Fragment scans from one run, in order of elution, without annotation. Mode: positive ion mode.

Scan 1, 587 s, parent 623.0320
623.0314,1000
540.0033,855
477.9864,298
558.0160,247
475.9888,176
393.9636,173
455.9821,148
415.9658,113
541.0077,113
413.9701,100
331.9442,77
621.4550,76
351.9501,59
457.9781,59

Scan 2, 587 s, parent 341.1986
341.1989,1000
339.1810,116
285.2038,95
159.0908,89
161.0724,84
149.0668,79
129.0421,76
119.0586,73
109.0343,69
227.1608,67
163.0877,66
177.1428,66
170.0840,63
183.0954,60

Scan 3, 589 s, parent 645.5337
520.5044,1000
264.2542,808
502.4941,790
500.4792,390
521.5076,377
518.4876,362
280.2496,307
503.4974,301
262.2376,250
643.4858,216
265.2560,159
519.4922,151
501.4850,136
642.4804,96

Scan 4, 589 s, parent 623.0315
623.0319,1000
540.0036,758
477.9862,299
558.0156,238
393.9625,205
475.9874,137
621.4487,131
455.9830,111
413.9710,101
541.0065,86
415.9645,82
331.9420,71
620.4605,66
619.4459,45

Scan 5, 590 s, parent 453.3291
187.0148,1000
453.3301,116
188.0185,105
205.0261,34
189.0202,18

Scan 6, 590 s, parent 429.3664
165.0671,1000
177.0692,204
163.0876,185
429.3663,162
205.1016,154
167.0462,152
149.0700,129
191.0853,124
166.0711,116
219.1201,74
201.1076,65
175.0894,63
233.1349,54
187.0896,50

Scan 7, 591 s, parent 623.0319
623.0316,1000
540.0043,847
477.9846,261
558.0157,252
393.9641,184
475.9884,172
455.9828,147
620.4539,144
415.9649,114
541.0059,92
413.9701,91
331.9435,63
289.9283,57
621.4456,55

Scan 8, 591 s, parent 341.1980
341.1960,1000
339.1794,217
149.0711,116
93.0376,93
171.0942,92
133.0749,84
211.1295,82
147.0871,79
285.2058,66
109.0699,65
223.1305,62
169.0756,61
212.1366,59
136.0823,55

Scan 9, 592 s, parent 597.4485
597.4487,1000
595.4329,302
341.1989,173
579.4359,87
580.4426,80
325.2026,60
339.1817,54
343.2120,41
342.2086,35
551.4443,33
411.2464,31
497.3939,31
581.4448,28
498.3961,24

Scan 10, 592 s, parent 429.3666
165.0670,1000
205.1021,201
429.3661,194
191.0850,189
149.0692,182
163.0882,172
177.0689,172
219.1184,170
166.0701,139
137.0690,81
167.0461,63
233.1360,62
427.2050,58
175.0887,57

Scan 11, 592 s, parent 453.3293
187.0151,1000
453.3301,186
188.0158,129
205.0247,78
300.3152,74
123.0120,46
205.0634,42
177.0635,40

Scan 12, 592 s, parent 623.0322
623.0318,1000
540.0044,868
477.9838,345
558.0135,305
475.9905,223
393.9610,169
455.9822,161
415.9655,150
413.9700,121
541.0051,118
351.9507,95
331.9447,79
621.4482,59
289.9286,57

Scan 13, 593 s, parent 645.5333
502.4950,1000
520.5062,881
264.2536,667
503.4986,359
521.5104,352
280.2497,341
518.4901,253
500.4786,218
262.2382,138
265.2562,128
325.2030,124
643.4899,121
581.4548,107
501.4855,89

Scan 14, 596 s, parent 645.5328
520.5064,1000
502.4947,908
264.2535,693
339.1818,553
521.5093,457
503.4993,417
280.2495,316
500.4776,240
518.4910,237
265.2559,155
262.2366,142
340.1862,137
643.4892,124
325.2019,111

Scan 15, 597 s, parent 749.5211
749.5210,1000
497.3064,140
184.0516,69
493.2733,60
498.3068,42
494.2783,20
313.2616,20
747.5533,14
581.4507,14
746.5860,13
185.0546,12
361.2650,8
499.3164,8
475.3252,8

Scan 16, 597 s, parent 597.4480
597.4478,1000
595.4343,859
341.1990,185
339.1828,163
553.4581,139
343.2135,83
554.4608,66
340.1863,42
555.4692,39
342.2030,34
579.4406,34
594.5447,31
594.4421,28
325.2007,27

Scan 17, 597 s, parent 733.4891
733.4885,1000
279.0717,252
730.5268,216
673.4677,139
731.5349,133
297.0832,125
428.3672,78
383.3592,73
730.6036,70
239.0734,69
674.4733,56
233.0616,52
361.2642,51
731.6099,49

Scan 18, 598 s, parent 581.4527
581.4532,1000
579.4377,839
325.2025,461
323.1864,292
267.1948,249
211.1294,139
171.0940,118
578.4353,113
327.2167,106
107.0545,93
147.0923,91
135.0877,86
225.1423,76
284.2241,68

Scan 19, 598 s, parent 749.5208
749.5208,1000
497.3055,182
493.2741,72
184.0513,59
498.3083,50
494.2753,22
313.2628,21
746.5554,15
239.2203,11
747.5697,10
309.2317,8
499.3098,8
243.0681,8
185.0557,8

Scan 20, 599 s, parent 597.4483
597.4479,1000
595.4338,531
341.1988,240
339.1819,95
553.4546,84
579.4374,57
342.2027,54
554.4610,54
343.2144,49
594.4603,44
555.4712,42
580.4433,37
581.4495,24
473.3888,20

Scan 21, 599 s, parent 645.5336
520.5060,1000
502.4940,902
264.2536,726
280.2487,359
503.4985,348
521.5081,327
642.4763,273
518.4896,232
500.4804,221
643.4854,181
262.2379,175
265.2581,148
535.3234,138
281.2488,78

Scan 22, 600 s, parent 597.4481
597.4484,1000
595.4320,240
341.1979,238
579.4362,74
342.2014,52
323.1872,37
343.2139,30
553.4550,29
594.4577,29
580.4393,26
339.1810,23
473.3913,20
581.4445,16
310.2160,11

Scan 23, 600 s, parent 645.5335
520.5046,1000
502.4949,938
264.2538,715
642.4785,603
280.2495,372
503.4984,352
535.3206,352
521.5082,337
643.4844,301
500.4785,193
518.4908,178
265.2556,153
262.2389,132
536.3242,106

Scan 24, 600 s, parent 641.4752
641.4741,1000
502.4940,247
520.5057,214
639.4597,168
264.2530,160
581.4521,150
280.2483,89
500.4780,80
582.4547,77
518.4890,76
385.2279,50
383.2115,45
262.2372,44
638.5361,39

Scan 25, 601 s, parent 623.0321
623.0312,1000
540.0050,752
477.9859,285
558.0162,231
393.9633,167
475.9899,157
455.9843,136
621.4532,103
413.9710,93
415.9639,93
331.9428,90
541.0085,87
301.2054,76
351.9506,75

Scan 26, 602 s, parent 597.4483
597.4485,1000
595.4342,592
341.1985,281
342.2022,89
343.2140,88
579.4401,82
323.1867,52
310.2133,52
308.1992,51
555.4719,46
473.3932,42
580.4376,37
340.1837,29
594.4495,28

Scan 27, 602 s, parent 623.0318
623.0320,1000
540.0026,769
558.0142,255
477.9869,238
455.9810,152
475.9901,151
393.9630,145
413.9712,133
621.4531,102
369.1945,84
331.9427,76
541.0047,76
415.9612,69
351.9476,66

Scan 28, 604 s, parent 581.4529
581.4531,1000
325.2022,543
579.4374,130
326.2048,113
267.1950,100
107.0546,72
159.0924,60
133.0726,43
285.2070,43
323.1865,42
145.0749,41
173.1095,40
284.2232,38
211.1281,37

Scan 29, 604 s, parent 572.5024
286.2205,1000
569.4397,738
257.2118,671
145.0740,634
215.0844,627
147.0900,620
304.2389,616
159.0938,605
121.0708,515
315.1794,485
119.0564,478
95.0516,476
211.1276,472
570.4197,470

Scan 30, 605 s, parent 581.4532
325.2025,1000
581.4522,755
326.2068,232
107.0539,156
267.1953,133
159.0923,87
579.4383,77
211.1289,73
133.0734,73
173.1094,69
145.0751,64
147.0905,62
285.2079,55
284.2229,48

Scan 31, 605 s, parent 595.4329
595.4325,1000
592.4757,11
341.1981,11
339.1824,10
593.4177,8

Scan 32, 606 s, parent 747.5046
747.5046,1000
184.0512,653
744.5406,421
581.4526,352
745.5446,276
269.0862,255
325.2029,233
251.0751,228
687.4822,172
582.4582,122
688.4864,82
326.2048,74
575.3542,70
684.5204,69

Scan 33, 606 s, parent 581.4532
325.2023,1000
581.4525,560
326.2057,234
107.0541,182
267.1955,73
159.0923,66
578.4462,56
133.0734,52
579.4398,52
147.0908,43
173.1094,43
145.0750,39
211.1291,37
121.0716,35

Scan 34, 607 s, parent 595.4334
595.4340,1000
592.4770,52
593.4161,32
592.6722,25
341.1950,25
593.4792,22
339.1819,21
531.4372,15
593.6733,14
310.2138,11
309.2049,11
343.2107,10
337.1688,10
223.1330,9

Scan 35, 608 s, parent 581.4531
325.2025,1000
581.4522,535
578.4467,268
326.2058,229
107.0540,188
579.4427,160
159.0920,71
133.0730,56
267.1966,53
147.0906,51
173.1091,43
211.1281,38
145.0743,37
119.0562,36

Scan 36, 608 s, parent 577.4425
577.4425,1000
325.2027,290
295.1750,78
107.0543,45
267.1958,20
159.0917,20
173.1089,19
535.3954,18
296.1801,16
147.0911,14
133.0737,13
326.2066,12
575.4087,12
171.0935,12

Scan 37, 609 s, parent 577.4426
577.4427,1000
325.2020,165
295.1759,121
575.4055,34
535.3965,25
296.1785,24
107.0540,22
237.1301,19
575.4615,16
159.0920,11
267.1942,11
323.1882,11
536.3987,10
157.0770,9

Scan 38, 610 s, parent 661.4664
661.4659,1000
549.3386,136
225.0574,99
550.3434,61
601.4462,60
659.5045,52
658.5006,47
437.2092,37
489.3141,36
377.1849,27
602.4465,25
207.0454,21
179.0478,20
197.0601,12

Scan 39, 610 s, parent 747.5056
744.5416,1000
747.5049,728
745.5450,554
184.0513,450
251.0745,446
576.4942,139
684.5222,120
269.0860,106
308.1369,92
581.4525,92
687.4797,85
205.0671,71
685.5243,68
632.4095,68

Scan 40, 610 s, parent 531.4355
531.4341,1000
529.4193,799
407.3032,32
528.4070,24
283.2504,19
391.3131,17
403.3105,16
405.3344,14
408.3078,11
511.4075,11
140.1187,10
529.2731,9
392.3158,9
513.3674,9

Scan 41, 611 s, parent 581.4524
579.4371,1000
581.4514,421
325.2027,253
326.2072,57
327.2181,53
323.1877,34
578.4432,29
107.0544,27
267.1944,27
159.0918,21
145.0748,17
284.2227,16
157.0766,16
171.0944,16

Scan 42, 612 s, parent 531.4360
531.4346,1000
529.4229,253
262.2378,57
280.2496,36
528.4066,30
407.3087,14
250.2361,11
283.2460,9
121.0719,9
147.0912,9
273.1752,9
95.0535,8
162.8846,8
528.4587,8

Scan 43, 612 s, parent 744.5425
744.5417,1000
251.0747,821
184.0514,715
742.5291,161
687.4816,155
576.4921,139
233.0639,125
741.5780,84
577.4965,79
205.0676,76
335.1699,76
269.0890,73
575.3531,67
688.5022,65

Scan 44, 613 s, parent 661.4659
661.4660,1000
225.0576,312
601.4430,182
658.5024,155
549.3364,100
489.3151,99
659.5037,69
602.4470,69
207.0454,65
226.0617,40
377.1854,38
490.3187,33
179.0481,33
161.0351,33

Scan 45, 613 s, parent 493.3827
493.3824,1000
381.2522,698
269.1206,166
382.2563,125
325.1989,33
383.2593,22
270.1254,19
223.1149,17
336.7908,15
90.9471,14
295.1390,13
381.1938,12
133.0714,11
491.2984,11

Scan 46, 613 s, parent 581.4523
581.4526,1000
579.4375,759
325.2022,512
327.2180,174
323.1873,120
326.2064,101
107.0539,73
578.4462,71
328.2188,37
173.1085,26
262.2407,25
148.0602,23
133.0702,23
135.0893,23

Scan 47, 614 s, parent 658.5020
225.0574,1000
658.5024,945
601.4431,489
489.3154,287
549.3365,277
207.0452,185
546.3750,162
656.4888,145
602.4502,135
226.0612,98
179.0476,89
377.1848,87
161.0352,85
547.3805,79

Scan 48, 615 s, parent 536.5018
262.2376,1000
263.2406,188
280.2496,173
250.2358,69
281.2533,43
518.4878,38
256.2475,38
94.0319,27
264.2456,24
245.2095,17
251.2399,16
133.0724,16
500.4754,13
119.0561,12

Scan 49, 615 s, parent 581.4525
581.4514,1000
579.4372,490
325.2018,233
327.2179,144
323.1886,115
578.4316,69
326.2040,61
328.2202,38
107.0526,33
321.1656,25
324.1917,25
161.1078,23
159.0936,22
105.0395,21

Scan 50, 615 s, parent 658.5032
658.5034,1000
225.0576,412
546.3759,168
549.3386,135
601.4438,131
489.3163,115
656.4885,95
207.0460,89
434.2410,54
547.3792,50
602.4487,43
655.4910,42
226.0596,39
243.0692,39

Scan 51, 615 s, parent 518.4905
262.2378,1000
280.2498,257
263.2405,167
281.2540,81
250.2344,65
515.3609,64
93.0375,54
516.4374,46
500.4741,36
518.4854,30
501.4778,26
516.3526,25
515.4217,25
260.2259,23

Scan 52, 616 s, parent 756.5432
756.5421,1000
320.1380,178
696.5178,108
361.2661,78
362.2679,75
697.5254,56
644.4174,54
584.3920,53
321.1409,37
753.5483,34
585.3943,31
274.1305,29
754.6084,28
184.0495,27

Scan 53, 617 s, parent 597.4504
597.4481,1000
595.4424,348
579.4375,332
341.1973,232
309.2068,145
580.4435,111
283.1528,57
342.2068,55
310.2123,55
343.2122,53
594.4489,44
339.1797,41
131.0592,39
594.5380,38

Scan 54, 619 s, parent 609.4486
609.4481,1000
353.1993,213
354.2019,41
341.1987,29
355.2083,14
351.1800,13
607.4700,13
607.4249,12
352.3862,8
296.3141,6
163.0521,6
282.2611,6
169.0810,6
147.0907,6

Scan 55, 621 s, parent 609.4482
609.4482,1000
353.1990,194
354.2024,42
607.4316,11
351.1806,10
355.2090,9
145.0764,6
341.1951,5

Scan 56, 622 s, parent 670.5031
670.5031,1000
558.3734,186
446.2416,73
559.3770,71
667.5107,33
668.5391,24
447.2490,23
147.9877,21
542.4906,20
560.4980,16
383.3594,15
561.5148,11
428.2326,11
416.2523,11

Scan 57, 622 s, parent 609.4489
609.4481,1000
353.1990,244
354.2031,56
607.4354,30
355.2089,10
351.1829,6
147.0922,5

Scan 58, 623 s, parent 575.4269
575.4272,1000
463.2979,217
464.3023,69
351.1677,43
573.4467,23
465.3046,14
352.1712,10
321.1686,8
572.4778,8
323.1866,8
573.3926,7
109.0708,5

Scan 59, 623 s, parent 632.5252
629.4767,1000
327.2189,792
630.4862,518
575.4329,339
225.1469,250
576.4276,181
629.5599,162
107.0538,144
211.1290,139
253.1788,128
159.0930,117
121.0727,105
630.5737,104
373.2272,104

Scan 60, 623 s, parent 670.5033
670.5027,1000
558.3752,249
446.2456,91
559.3808,77
667.5005,61
668.5245,43
447.2473,28
147.9852,20
560.3837,18
542.4866,17
560.4958,16
226.1654,15
244.1734,15
355.2150,14

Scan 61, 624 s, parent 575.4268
575.4266,1000
463.2981,255
573.4508,67
464.3088,57
351.1694,43
572.4922,35
573.3967,33
321.1686,28
573.5138,23
323.1828,22
297.1890,18
465.3082,17
175.1248,16
320.2374,14

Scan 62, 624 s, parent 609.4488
609.4492,1000
353.1990,326
607.4351,130
354.2029,77
355.2133,30
159.0925,30
225.1455,29
341.2000,26
253.1811,26
119.0550,25
351.1851,23
133.0720,22
199.1264,21
107.0534,20

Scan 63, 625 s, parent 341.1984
341.1976,1000
339.1802,173
339.3358,52
285.2047,51
163.0874,48
171.0941,41
183.0391,38
119.0545,36
83.0526,36
339.1334,34

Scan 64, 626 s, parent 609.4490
609.4468,1000
353.1979,348
354.2034,80
225.1452,39
145.0743,38
253.1762,38
607.4655,37
341.1958,32
121.0721,30
107.0543,30
133.0732,29
197.1130,26
159.0903,25
147.0914,25

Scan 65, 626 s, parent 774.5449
774.5451,1000
731.5010,960
732.5062,686
163.9844,673
772.5751,500
184.0513,334
633.5210,330
120.9359,272
634.5267,218
463.2186,212
307.2872,209
733.5086,192
771.5711,114
611.5466,112

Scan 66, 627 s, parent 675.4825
675.4851,1000
673.5436,259
563.3537,176
417.3029,117
564.3564,88
451.2242,47
381.3433,39
672.5085,34
161.1081,30
325.2003,28
121.0727,21
609.4943,20
147.0908,16
135.0886,14

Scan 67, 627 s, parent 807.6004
807.6046,1000
804.6218,64
805.6039,46
184.0521,34
803.6235,30
207.1203,14
383.3557,13
205.1022,13
134.0758,12
527.3490,12
237.0934,12
737.5762,11
686.4545,11
527.3820,11

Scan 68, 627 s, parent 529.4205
529.4197,1000
429.3279,55
276.2536,47
527.4110,27
513.4155,26
403.3073,15
123.0890,15
175.1242,15
105.0369,12
417.3375,11
283.2466,10
93.0358,9
275.1828,9

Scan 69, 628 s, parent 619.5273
619.5276,1000
540.0045,422
363.2782,371
558.0153,159
477.9840,135
617.4764,129
364.2823,102
367.2170,93
563.4407,90
393.9646,88
616.4927,75
366.2320,68
455.9821,61
415.9651,58

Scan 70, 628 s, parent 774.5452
772.5779,1000
774.5477,969
731.5042,903
184.0514,559
163.9834,482
732.5029,396
633.5193,262
120.9366,248
463.2169,223
663.4092,200
771.5715,195
733.5049,192
771.6038,179
104.0760,170

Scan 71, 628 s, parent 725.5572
725.5569,1000
722.5593,440
469.3083,422
723.5628,299
104.0748,156
470.3128,106
132.0732,61
428.3684,29
685.4344,23
496.2634,21
723.4888,18
178.0887,18
147.0886,16
471.3199,16

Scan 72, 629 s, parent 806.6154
806.6157,1000
803.6235,33
804.6241,13
802.6203,8
104.0742,7
184.0504,6

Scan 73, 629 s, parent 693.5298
693.5292,1000
411.2639,31
412.2682,7
440.2725,6

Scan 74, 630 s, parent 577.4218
577.4209,1000
321.1710,15
575.4174,14
325.2035,10
463.3033,6
323.1854,6

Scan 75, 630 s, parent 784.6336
276.2539,1000
586.5546,353
277.2582,243
587.5598,200
259.2262,198
328.3092,187
604.5652,177
424.3714,165
294.2663,151
766.6221,112
588.5677,101
605.5700,85
767.6282,73
425.3795,62

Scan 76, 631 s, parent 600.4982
163.0507,1000
177.0681,701
598.4828,560
299.1861,515
281.1749,503
597.4500,451
343.2120,317
179.1203,312
145.0747,257
377.2988,240
147.0895,237
178.0730,197
253.1792,194
243.1219,191

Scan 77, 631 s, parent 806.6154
806.6158,1000
803.6248,32
738.5746,20
804.6798,14
804.6287,9
739.5674,9
802.6248,8
497.3328,5

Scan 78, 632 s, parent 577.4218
577.4209,1000
325.2025,104
575.4257,46
574.4489,18
575.3792,13
109.0694,13
321.1700,13
323.1859,11
276.2191,7
189.0709,7
203.0881,7
365.1477,7
322.1688,6
503.3334,6

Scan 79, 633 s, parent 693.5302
693.5284,1000
411.2625,58
691.5211,21
690.4968,17
651.4812,14
412.2704,12
560.4909,11
123.0880,9
147.0947,9
121.0704,9
353.2214,8
691.6154,7
369.1979,7
494.4912,7

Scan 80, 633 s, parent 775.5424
775.5380,1000
731.5009,496
163.9838,369
633.5236,231
732.5024,222
772.5676,154
120.9369,141
463.2191,138
773.5866,134
307.2862,126
184.0499,103
663.4155,94
267.0733,90
611.5417,83

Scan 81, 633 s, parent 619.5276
619.5270,1000
363.2774,501
540.0055,326
364.2820,141
558.0135,136
393.9610,90
477.9879,88
455.9864,77
415.9677,76
475.9913,67
617.4826,65
616.4756,60
367.2167,51
413.9715,46

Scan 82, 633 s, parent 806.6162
806.6151,1000
803.6182,151
738.5635,74
804.6185,68
132.0743,38
802.6168,33
226.9320,24
803.2277,19
383.3643,17
203.1579,17
361.2639,15
717.5458,15
740.5704,15
104.0751,14

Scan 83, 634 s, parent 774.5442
731.5020,1000
774.5455,936
163.9841,824
732.5045,524
772.5760,455
633.5225,325
120.9369,239
771.5669,234
307.2882,213
463.2181,205
267.0688,204
634.5258,185
184.0501,181
145.9712,159

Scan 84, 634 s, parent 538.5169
264.2534,1000
265.2567,191
282.2651,156
252.2527,139
536.6107,56
283.2686,38
520.5058,29
256.2470,22
266.2589,20
253.2574,16

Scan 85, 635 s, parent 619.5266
619.5268,1000
363.2780,524
540.0029,323
558.0128,176
364.2820,156
617.4722,122
560.4973,122
477.9875,87
475.9897,71
616.4935,55
455.9809,54
393.9626,53
335.2422,46
413.9664,43

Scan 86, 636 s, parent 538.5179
264.2538,1000
265.2565,188
282.2654,180
252.2520,136
536.6110,56
520.5024,30
283.2680,29
266.2602,22
256.2482,17
253.2560,15
82.0297,13
502.5010,11

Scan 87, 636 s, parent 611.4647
611.4639,1000
609.4824,328
355.2152,241
608.6698,120
325.2028,83
609.6749,81
356.2215,79
357.2291,65
340.3083,53
608.4744,39
161.1102,35
341.1965,35
133.0717,29
296.3170,29

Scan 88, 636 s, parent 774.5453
774.5469,1000
731.4999,968
163.9839,671
732.5020,516
772.5723,427
633.5219,357
771.5628,307
120.9368,251
184.0526,216
463.2162,213
307.2864,192
669.4902,188
634.5294,179
423.3548,148

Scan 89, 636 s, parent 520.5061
264.2539,1000
265.2560,224
282.2635,166
252.2496,96
518.4540,57
517.3207,54
517.3770,52
501.4822,47
256.2478,46
518.3754,43
268.2842,40
253.2524,39
502.4975,39
283.2633,36

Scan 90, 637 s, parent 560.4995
560.4967,1000
558.4561,230
557.4511,164
558.5186,80
302.2726,67
285.2073,58
147.0892,57
303.1807,56
177.1027,55
435.3392,52
436.3452,48
119.0571,47
121.0746,47
262.2431,46

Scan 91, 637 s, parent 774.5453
774.5458,1000
731.5015,889
163.9839,701
732.5071,630
772.5763,625
633.5244,430
120.9369,419
463.2164,325
307.2872,319
184.0519,295
771.5577,279
423.3552,239
634.5259,236
261.0949,216

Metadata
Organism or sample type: Sarcophyton glaucum
Mass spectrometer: maXis
Material: soft coral tissue, dried
Latitude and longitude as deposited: 7.21 N, 134.38 E
Extract: dichloromethane-methanol (1:1)
Method: C18 reverse phase, ESI positive, maXis
Genotype: clade D
Data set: Sarcophyton coral samples from Palau
